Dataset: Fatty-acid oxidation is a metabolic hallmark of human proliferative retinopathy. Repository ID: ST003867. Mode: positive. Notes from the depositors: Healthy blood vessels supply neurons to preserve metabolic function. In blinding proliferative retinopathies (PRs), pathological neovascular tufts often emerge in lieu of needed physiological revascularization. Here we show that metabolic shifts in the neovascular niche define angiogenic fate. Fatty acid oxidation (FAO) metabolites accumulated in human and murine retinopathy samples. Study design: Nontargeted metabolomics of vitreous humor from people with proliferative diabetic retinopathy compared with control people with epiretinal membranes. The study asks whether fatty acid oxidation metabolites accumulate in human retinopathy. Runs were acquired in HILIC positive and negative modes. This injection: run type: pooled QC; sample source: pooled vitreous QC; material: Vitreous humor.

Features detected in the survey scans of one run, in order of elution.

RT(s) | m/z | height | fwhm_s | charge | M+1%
111 | 501.285 | 1.4e5 | 5 | - | -
111 | 381.228 | 1.4e5 | 3 | - | -
112 | 165.076 | 6.9e5 | 9 | - | -
112 | 369.183 | 6.0e5 | 4 | - | -
112 | 239.165 | 4.1e5 | 9 | - | -
112 | 299.186 | 3.3e5 | 7 | - | -
112 | 448.255 | 3.1e5 | 7 | - | -
112 | 288.181 | 3.0e5 | 4 | - | -
112 | 229.108 | 2.8e5 | 5 | - | -
112 | 183.138 | 2.7e5 | 10 | - | -
112 | 172.133 | 2.6e5 | 7 | - | -
112 | 203.107 | 2.4e5 | 12 | - | -
112 | 167.143 | 2.3e5 | 8 | - | -
112 | 346.187 | 2.3e5 | 5 | - | -
112 | 316.176 | 2.2e5 | 8 | - | -
112 | 141.128 | 2.1e5 | 8 | - | -
112 | 327.181 | 2.0e5 | 7 | - | -
112 | 388.234 | 1.8e5 | 6 | - | -
112 | 258.171 | 1.7e5 | 3 | - | -
112 | 246.134 | 1.6e5 | 3 | - | -
112 | 374.182 | 1.6e5 | 3 | - | -
112 | 155.047 | 1.5e6 | 4 | - | -
112 | 174.149 | 8.1e5 | 3 | - | -
112 | 205.144 | 7.9e5 | 4 | - | -
112 | 157.086 | 5.7e5 | 18 | - | -
112 | 271.191 | 3.3e5 | 5 | - | -
112 | 205.123 | 2.9e5 | 7 | - | -
112 | 327.217 | 2.7e5 | 7 | - | -
112 | 309.134 | 2.2e5 | 4 | - | -
112 | 418.244 | 2.1e5 | 6 | - | -
112 | 205.159 | 2.1e5 | 12 | - | -
112 | 288.145 | 1.8e5 | 3 | - | -
112 | 330.192 | 1.7e5 | 7 | - | -
112 | 436.255 | 1.7e5 | 4 | - | -
112 | 397.223 | 1.5e5 | 4 | - | -
112 | 349.200 | 1.5e5 | 3 | - | -
113 | 318.192 | 1.2e6 | 4 | 1 | 17
113 | 163.133 | 1.2e6 | 5 | - | -
113 | 87.044 | 1.0e6 | 4 | - | -
113 | 308.207 | 1.0e6 | 3 | 1 | 17
